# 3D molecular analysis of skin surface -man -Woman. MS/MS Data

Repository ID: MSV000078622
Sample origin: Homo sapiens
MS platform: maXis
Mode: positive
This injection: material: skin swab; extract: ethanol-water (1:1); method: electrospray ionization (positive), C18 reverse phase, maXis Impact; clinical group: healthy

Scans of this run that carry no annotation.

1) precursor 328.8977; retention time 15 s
[200.040] 1000 | [265.996] 648 | [148.016] 637 | [283.079] 637 | [276.041] 615 | [284.024] 604 | [239.034] 593 | [218.024] 583 | [241.015] 583 | [266.929] 583 | [232.928] 571 | [310.072] 571 | [229.924] 561 | [250.941] 561 | [323.979] 561 | [221.941] 549 | [245.962] 549 | [179.952] 539

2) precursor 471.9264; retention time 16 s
[388.044] 1000 | [396.011] 573 | [450.076] 524 | [282.904] 468 | [369.106] 468 | [429.118] 460 | [408.959] 452 | [291.046] 444 | [369.867] 444 | [329.032] 427 | [122.925] 419 | [170.950] 419 | [178.059] 419 | [390.930] 419 | [181.964] 411 | [407.985] 411 | [335.843] 403 | [396.070] 403

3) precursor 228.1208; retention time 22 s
[228.122] 1000 | [209.147] 349 | [156.996] 258 | [177.054] 249 | [154.987] 230 | [180.986] 230 | [174.021] 225 | [182.056] 225 | [173.025] 220 | [188.023] 201 | [130.051] 196 | [226.075] 196 | [186.993] 191 | [185.963] 187 | [161.962] 177 | [184.016] 177 | [116.072] 172 | [153.983] 172

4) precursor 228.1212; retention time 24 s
[228.121] 1000 | [121.082] 205 | [166.089] 205 | [125.063] 182 | [85.062] 179 | [93.074] 175 | [167.078] 175 | [153.988] 166 | [177.059] 166 | [161.956] 162 | [126.955] 149 | [165.107] 146 | [170.971] 146 | [173.034] 146 | [149.037] 143 | [209.081] 140 | [120.084] 133 | [130.944] 133

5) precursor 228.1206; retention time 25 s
[228.121] 1000 | [166.089] 147 | [186.993] 127 | [209.080] 115 | [167.085] 93 | [153.019] 91 | [177.054] 91 | [185.003] 89 | [142.980] 85 | [176.863] 85 | [159.963] 84 | [116.072] 82 | [110.072] 80 | [127.020] 78 | [156.993] 75 | [144.991] 73 | [171.993] 73 | [158.967] 69

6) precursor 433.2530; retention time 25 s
[228.122] 1000 | [229.127] 223 | [431.242] 200 | [88.883] 165 | [230.147] 137 | [230.122] 127 | [219.121] 125 | [132.101] 117 | [112.049] 115 | [166.098] 115 | [134.043] 102 | [211.083] 97 | [169.064] 95 | [365.223] 95 | [398.204] 95 | [216.979] 93 | [387.922] 83 | [105.964] 75

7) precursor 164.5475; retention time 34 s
[120.082] 1000 | [110.975] 303 | [103.060] 270 | [149.057] 259 | [128.984] 253 | [162.997] 230 | [125.969] 202 | [81.054] 34

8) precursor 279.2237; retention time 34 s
[136.072] 1000 | [277.170] 693 | [119.051] 505 | [153.157] 475 | [206.033] 465 | [220.957] 465 | [242.113] 456 | [145.065] 446 | [236.000] 406 | [194.988] 396 | [133.096] 386 | [161.962] 346 | [245.226] 346 | [262.151] 99

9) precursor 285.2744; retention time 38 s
[267.980] 1000 | [219.204] 710 | [231.230] 710 | [172.970] 613 | [133.084] 564 | [159.143] 548 | [265.247] 500 | [283.140] 500 | [234.080] 387 | [229.921] 371 | [193.989] 323 | [231.933] 226

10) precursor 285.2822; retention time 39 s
[285.279] 1000 | [196.037] 620 | [135.082] 520 | [154.851] 480 | [225.038] 480 | [165.128] 450 | [248.259] 450 | [269.187] 440 | [267.254] 430 | [252.988] 420 | [260.989] 420 | [155.106] 410 | [244.233] 400 | [237.212] 350 | [280.836] 350 | [283.149] 350 | [161.127] 330 | [283.256] 330

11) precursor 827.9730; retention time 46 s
[825.977] 1000 | [827.962] 678 | [671.128] 415 | [776.005] 398 | [766.714] 365 | [825.033] 365 | [413.252] 331 | [485.991] 313 | [618.801] 271 | [562.951] 263 | [517.881] 220 | [677.914] 212 | [758.394] 203 | [825.090] 203 | [526.585] 195 | [578.144] 195 | [826.165] 186 | [500.951] 169

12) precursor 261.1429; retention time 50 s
[132.103] 1000 | [176.078] 657 | [213.016] 545 | [200.199] 535 | [198.114] 505 | [244.146] 495 | [244.168] 495 | [259.076] 495 | [244.118] 475 | [190.122] 444 | [161.132] 434 | [152.051] 424 | [205.026] 424 | [227.168] 414 | [184.990] 394 | [243.143] 354 | [239.144] 283 | [242.014] 182

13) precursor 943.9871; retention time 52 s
[943.991] 1000 | [175.121] 338 | [745.852] 324 | [825.337] 305 | [803.020] 298 | [784.478] 292 | [247.090] 285 | [752.732] 265 | [728.426] 252 | [866.026] 225 | [856.867] 212 | [735.372] 205 | [868.498] 205 | [600.893] 185 | [829.808] 185 | [839.081] 185 | [938.982] 159 | [611.235] 146

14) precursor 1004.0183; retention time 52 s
[943.997] 1000 | [662.898] 300 | [944.980] 220 | [877.690] 205 | [493.916] 175 | [697.853] 170 | [945.084] 170 | [474.808] 160 | [1001.863] 155 | [237.043] 150 | [563.963] 140 | [944.656] 120 | [945.984] 120 | [588.841] 85 | [632.886] 85 | [961.990] 70

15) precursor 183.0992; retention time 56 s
[183.103] 1000 | [119.048] 365 | [141.956] 335 | [137.060] 300 | [119.999] 284 | [181.084] 264 | [160.970] 259 | [97.065] 249 | [122.037] 239 | [109.101] 228 | [167.064] 228 | [176.075] 223 | [97.995] 213 | [121.096] 208 | [148.977] 208 | [131.088] 203 | [124.050] 193 | [161.018] 193

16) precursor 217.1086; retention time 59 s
[217.106] 1000 | [199.128] 211 | [177.006] 207 | [215.048] 199 | [215.099] 195 | [181.083] 191 | [198.968] 159 | [180.115] 154 | [176.937] 150 | [128.050] 134 | [206.920] 110 | [130.087] 106 | [174.992] 98 | [168.911] 45

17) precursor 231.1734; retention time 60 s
[229.115] 1000 | [144.956] 388 | [166.081] 388 | [220.130] 380 | [175.121] 357 | [211.115] 357 | [128.951] 349 | [116.058] 341 | [118.090] 341 | [166.117] 318 | [143.955] 310 | [211.060] 310 | [229.151] 302 | [201.952] 287 | [215.142] 279 | [189.946] 264 | [208.975] 264 | [117.091] 256

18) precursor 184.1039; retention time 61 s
[161.926] 1000 | [143.962] 983 | [111.965] 844 | [151.078] 844 | [169.116] 758 | [140.917] 707 | [113.965] 690 | [182.073] 690 | [159.965] 655 | [184.106] 552 | [165.005] 534

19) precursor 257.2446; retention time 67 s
[257.247] 1000 | [214.940] 452 | [236.012] 404 | [111.118] 390 | [185.152] 356 | [181.161] 343 | [197.989] 343 | [174.984] 308 | [131.108] 301 | [237.218] 281 | [220.218] 267 | [229.216] 267 | [187.167] 260 | [241.130] 260 | [229.035] 247 | [182.083] 240 | [239.153] 226 | [209.153] 205

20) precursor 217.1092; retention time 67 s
[187.998] 1000 | [116.103] 688 | [197.111] 688 | [174.989] 672 | [154.995] 655 | [200.972] 639 | [174.090] 574 | [186.938] 541 | [201.206] 147

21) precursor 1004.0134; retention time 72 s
[943.995] 1000 | [224.104] 207 | [187.055] 151 | [945.120] 147 | [886.953] 135 | [945.006] 135 | [945.021] 125 | [803.319] 122 | [944.981] 122 | [769.836] 110 | [956.485] 110 | [798.795] 107 | [961.823] 100 | [435.840] 88 | [702.761] 88 | [728.012] 88 | [946.002] 85 | [950.334] 85

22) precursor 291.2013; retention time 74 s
[102.091] 1000 | [289.178] 952 | [289.211] 936 | [160.988] 855 | [160.133] 823 | [93.930] 791 | [249.059] 758 | [142.952] 726 | [161.008] 726 | [248.990] 709 | [275.010] 709 | [228.999] 629 | [193.974] 613 | [119.046] 597 | [148.931] 581 | [202.099] 387 | [253.184] 258

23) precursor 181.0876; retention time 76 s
[141.960] 1000 | [125.057] 850 | [179.072] 430 | [161.006] 420 | [124.055] 370 | [127.112] 260 | [140.953] 230

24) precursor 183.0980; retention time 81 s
[183.098] 1000 | [141.959] 948 | [181.085] 487 | [110.957] 417 | [125.101] 270 | [164.949] 270 | [181.080] 261

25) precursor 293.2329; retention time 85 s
[160.132] 1000 | [136.069] 244 | [105.071] 231 | [278.250] 231 | [165.054] 227 | [123.042] 222 | [171.138] 218 | [162.860] 200 | [251.092] 196 | [139.039] 191 | [162.142] 187 | [207.995] 187 | [131.090] 178 | [291.148] 169 | [247.100] 151 | [98.099] 147 | [122.971] 129 | [249.219] 124

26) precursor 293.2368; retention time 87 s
[160.133] 1000 | [161.132] 583 | [105.073] 450 | [274.229] 351 | [120.081] 292 | [249.150] 292 | [158.125] 285 | [201.884] 278 | [250.982] 278 | [198.928] 265 | [291.083] 265 | [145.104] 258 | [179.016] 258 | [230.084] 258 | [147.047] 252 | [161.061] 252 | [231.172] 219 | [139.036] 185

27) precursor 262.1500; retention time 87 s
[260.175] 1000 | [132.108] 750 | [219.018] 687 | [262.151] 593 | [244.120] 531 | [114.053] 484 | [163.027] 422 | [173.059] 359 | [187.925] 312 | [144.991] 297

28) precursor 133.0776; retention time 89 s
[131.051] 1000 | [114.102] 777 | [117.139] 445

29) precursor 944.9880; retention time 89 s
[869.303] 1000 | [945.002] 1000 | [479.729] 911 | [668.110] 866 | [891.964] 866 | [321.024] 844 | [699.084] 844 | [622.823] 733 | [791.870] 711 | [875.406] 645 | [941.100] 645 | [417.174] 622 | [752.449] 622 | [855.056] 622 | [743.913] 578 | [884.141] 578 | [657.917] 556 | [832.907] 511

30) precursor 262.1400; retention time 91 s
[132.105] 1000 | [213.083] 500 | [163.078] 482 | [204.776] 473 | [224.912] 473 | [136.930] 436 | [174.984] 427 | [177.006] 355 | [191.001] 309 | [244.124] 300 | [231.030] 273 | [244.202] 154

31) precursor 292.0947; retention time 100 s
[160.132] 1000 | [139.036] 696 | [147.038] 696 | [278.055] 620 | [146.054] 557 | [143.011] 544 | [164.985] 519 | [211.126] 519 | [230.988] 481 | [171.044] 443 | [165.054] 392 | [159.045] 291 | [208.072] 253 | [221.991] 152

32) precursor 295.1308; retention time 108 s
[160.135] 1000 | [293.243] 703 | [207.032] 576 | [166.087] 491 | [293.134] 370 | [270.890] 364 | [162.134] 321 | [142.123] 315 | [239.245] 315 | [134.011] 309 | [257.250] 303 | [171.140] 291 | [132.974] 279 | [212.859] 279 | [123.044] 273 | [252.036] 273 | [117.132] 267 | [274.911] 267

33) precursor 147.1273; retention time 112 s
[129.117] 1000 | [130.005] 475 | [128.995] 458 | [132.001] 356 | [145.077] 254 | [111.104] 220 | [109.097] 59

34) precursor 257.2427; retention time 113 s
[257.243] 1000 | [137.135] 464 | [255.129] 447 | [215.197] 402 | [160.988] 366 | [219.012] 357 | [255.199] 357 | [212.102] 348 | [237.223] 348 | [223.051] 322 | [241.111] 322 | [195.099] 303 | [201.192] 277 | [239.147] 232 | [214.934] 161

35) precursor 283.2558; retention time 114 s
[123.960] 1000 | [109.103] 979 | [265.253] 959 | [139.041] 855 | [225.220] 855 | [281.130] 855 | [206.992] 771 | [223.090] 771 | [281.153] 750 | [169.121] 708 | [248.246] 708 | [266.110] 708 | [97.969] 688 | [229.970] 688 | [225.098] 542 | [177.115] 521 | [125.092] 458

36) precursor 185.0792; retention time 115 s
[185.078] 1000 | [165.092] 823 | [183.099] 792 | [143.958] 688 | [156.142] 562 | [159.972] 531 | [133.028] 510 | [162.989] 510 | [126.991] 500 | [113.962] 490 | [116.971] 479 | [97.967] 469 | [130.965] 458 | [128.988] 438 | [146.040] 427 | [155.069] 427 | [113.998] 406 | [84.955] 396

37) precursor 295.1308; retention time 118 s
[166.083] 1000 | [160.134] 760 | [136.082] 596 | [214.987] 539 | [262.219] 500 | [212.143] 461 | [91.056] 452 | [131.047] 452 | [135.004] 452 | [103.065] 414 | [225.098] 414 | [120.080] 404 | [133.006] 404 | [277.113] 404 | [293.256] 404 | [137.102] 394 | [97.865] 385 | [275.264] 385

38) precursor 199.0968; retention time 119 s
[181.086] 1000 | [184.038] 924 | [120.032] 887 | [99.044] 849 | [162.081] 849 | [164.959] 830 | [157.088] 736 | [158.952] 717 | [199.093] 717 | [170.969] 642 | [139.081] 604 | [197.080] 585 | [158.974] 566 | [122.055] 358 | [156.854] 226 | [130.044] 94

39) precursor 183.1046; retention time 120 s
[141.092] 1000 | [141.961] 701 | [139.986] 619 | [154.062] 433 | [157.977] 433 | [181.078] 433 | [155.101] 423 | [148.089] 392 | [94.038] 278 | [95.004] 278 | [179.080] 206

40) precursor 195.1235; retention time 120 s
[195.120] 1000 | [155.953] 656 | [169.136] 656 | [177.112] 489 | [102.948] 478 | [141.971] 467 | [193.083] 433 | [133.103] 389 | [147.030] 367 | [161.924] 355 | [193.125] 322

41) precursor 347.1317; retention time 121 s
[185.080] 1000 | [240.892] 546 | [139.041] 526 | [327.002] 526 | [253.003] 474 | [206.068] 454 | [327.081] 454 | [110.038] 412 | [305.233] 412 | [236.125] 392 | [227.094] 381 | [288.072] 381 | [345.185] 381 | [155.057] 371 | [287.080] 351 | [231.033] 309 | [330.249] 289 | [320.920] 268

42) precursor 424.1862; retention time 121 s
[291.087] 1000 | [273.069] 419 | [139.043] 378 | [225.038] 331 | [388.102] 324 | [123.048] 304 | [265.081] 304 | [292.080] 284 | [103.901] 270 | [399.229] 270 | [223.092] 263 | [225.103] 257 | [350.425] 257 | [382.107] 257 | [307.058] 250 | [227.078] 243 | [311.029] 196 | [193.041] 176

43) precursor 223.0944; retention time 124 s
[223.095] 1000 | [179.056] 332 | [76.075] 238 | [181.978] 224 | [134.078] 220 | [174.988] 178 | [141.956] 168 | [207.135] 168 | [179.085] 159 | [198.951] 145 | [181.823] 61 | [203.073] 56

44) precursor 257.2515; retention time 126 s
[257.252] 1000 | [220.097] 548 | [255.259] 481 | [123.017] 452 | [161.064] 442 | [216.914] 404 | [229.107] 385 | [109.103] 365 | [139.111] 365 | [221.952] 365 | [134.962] 356 | [147.047] 356 | [225.121] 346 | [202.968] 327 | [203.036] 327 | [153.122] 308 | [182.054] 308 | [139.146] 298

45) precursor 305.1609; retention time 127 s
[122.042] 1000 | [162.068] 925 | [123.046] 879 | [167.046] 864 | [139.043] 849 | [269.069] 833 | [245.095] 803 | [229.098] 773 | [137.061] 682 | [226.060] 682 | [111.011] 636 | [119.087] 621 | [204.989] 606 | [115.039] 591 | [243.149] 591 | [234.995] 576 | [138.059] 561 | [183.998] 530

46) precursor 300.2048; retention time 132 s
[137.061] 1000 | [283.174] 703 | [268.072] 646 | [259.065] 469 | [185.125] 286 | [107.053] 281 | [239.237] 271 | [241.105] 260 | [222.118] 255 | [255.071] 245 | [167.008] 240 | [239.125] 234 | [239.147] 234 | [99.079] 224 | [181.120] 224 | [263.015] 224 | [122.033] 219 | [194.993] 219

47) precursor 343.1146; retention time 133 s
[327.202] 1000 | [343.116] 958 | [163.074] 524 | [185.083] 506 | [340.185] 411 | [341.262] 375 | [341.177] 310 | [329.205] 286 | [327.084] 274 | [140.049] 268 | [328.212] 268 | [218.112] 262 | [277.070] 262 | [145.089] 256 | [187.129] 256 | [229.113] 256 | [323.249] 256 | [324.993] 250

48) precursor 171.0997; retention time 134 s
[171.102] 1000 | [169.051] 461 | [155.099] 319 | [137.097] 275 | [161.979] 247 | [128.896] 231 | [141.087] 231 | [143.066] 192 | [130.005] 187 | [113.938] 148 | [132.986] 88

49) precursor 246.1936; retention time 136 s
[102.083] 1000 | [116.973] 923 | [181.035] 866 | [200.188] 846 | [158.924] 827 | [185.084] 808 | [120.080] 712 | [123.084] 693 | [244.161] 654 | [207.051] 596 | [181.053] 577 | [237.117] 500

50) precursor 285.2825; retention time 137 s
[283.151] 1000 | [216.990] 439 | [242.947] 386 | [211.126] 379 | [243.229] 379 | [250.156] 379 | [182.911] 371 | [263.067] 333 | [161.102] 326 | [258.046] 318 | [228.093] 303 | [235.095] 303 | [175.031] 295 | [241.213] 295 | [283.108] 295 | [201.000] 288 | [198.236] 280 | [193.083] 273

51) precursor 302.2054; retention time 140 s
[259.070] 1000 | [223.056] 500 | [171.111] 430 | [195.950] 430 | [133.087] 406 | [120.080] 398 | [170.989] 398 | [276.696] 398 | [183.103] 383 | [137.056] 375 | [129.104] 367 | [143.111] 367 | [213.095] 367 | [153.056] 352 | [153.098] 336 | [300.141] 336 | [258.906] 328 | [300.278] 305

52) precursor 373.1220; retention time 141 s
[373.119] 1000 | [362.108] 530 | [349.714] 504 | [366.152] 487 | [358.199] 436 | [165.893] 419 | [286.144] 393 | [175.107] 376 | [265.198] 376 | [371.254] 376 | [191.067] 367 | [214.078] 367 | [357.205] 342 | [365.729] 342 | [267.263] 333 | [333.138] 325 | [120.084] 308 | [283.041] 308

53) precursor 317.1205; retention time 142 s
[209.082] 1000 | [221.079] 581 | [194.057] 574 | [281.104] 536 | [223.060] 439 | [206.062] 381 | [274.060] 381 | [227.081] 355 | [228.945] 355 | [299.110] 342 | [146.045] 329 | [178.064] 329 | [182.062] 329 | [250.843] 323 | [315.223] 323 | [219.068] 310 | [255.122] 310 | [165.019] 303

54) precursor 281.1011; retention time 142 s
[221.077] 1000 | [170.012] 784 | [178.072] 770 | [243.130] 757 | [251.145] 757 | [162.033] 730 | [185.025] 730 | [144.991] 676 | [231.012] 662 | [234.031] 662 | [223.060] 635 | [223.095] 622 | [230.048] 622 | [95.085] 608 | [207.100] 608 | [211.060] 581 | [242.978] 581 | [194.974] 567

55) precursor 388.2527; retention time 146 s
[371.221] 1000 | [372.233] 612 | [179.146] 273 | [295.015] 258 | [281.171] 249 | [355.154] 244 | [173.127] 239 | [196.028] 239 | [174.121] 234 | [221.144] 234 | [107.052] 230 | [229.119] 230 | [264.016] 225 | [215.051] 211 | [226.144] 206 | [349.264] 206 | [96.093] 201 | [229.056] 201

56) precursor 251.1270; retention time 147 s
[251.124] 1000 | [113.968] 229 | [157.977] 229 | [133.098] 212 | [209.110] 199 | [203.072] 195 | [207.106] 191 | [235.153] 186 | [149.101] 169 | [159.080] 169 | [83.095] 165 | [181.051] 119 | [213.022] 81 | [104.069] 76 | [249.143] 47 | [114.006] 34

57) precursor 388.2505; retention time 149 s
[207.139] 1000 | [371.230] 953 | [149.096] 286 | [208.140] 286 | [158.095] 271 | [223.084] 260 | [372.238] 255 | [310.047] 240 | [205.117] 234 | [229.110] 234 | [225.139] 229 | [242.163] 229 | [149.025] 219 | [121.100] 208 | [284.174] 208 | [221.162] 203 | [309.063] 203 | [309.263] 203

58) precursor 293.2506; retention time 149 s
[160.134] 1000 | [211.147] 546 | [129.059] 504 | [165.061] 487 | [237.129] 454 | [219.239] 437 | [139.043] 428 | [189.021] 403 | [123.046] 344 | [213.077] 344 | [105.067] 336 | [236.094] 319 | [172.074] 302 | [284.218] 302 | [116.034] 294 | [127.047] 260 | [268.077] 193 | [254.938] 42

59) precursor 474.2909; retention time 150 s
[471.185] 1000 | [455.238] 974 | [471.941] 844 | [471.785] 805 | [233.143] 701 | [472.784] 675 | [382.107] 662 | [132.104] 610 | [238.021] 597 | [414.147] 597 | [415.172] 597 | [457.049] 584 | [261.146] 571 | [404.952] 532 | [456.267] 532 | [472.279] 520 | [277.113] 506 | [137.063] 493

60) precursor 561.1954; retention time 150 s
[209.075] 1000 | [498.496] 922 | [192.925] 902 | [341.994] 902 | [256.102] 882 | [98.032] 862 | [242.082] 862 | [512.825] 843 | [556.942] 843 | [103.024] 823 | [393.066] 823 | [257.040] 804 | [385.159] 804 | [184.954] 784 | [277.140] 784 | [327.078] 745 | [387.138] 745 | [473.165] 745
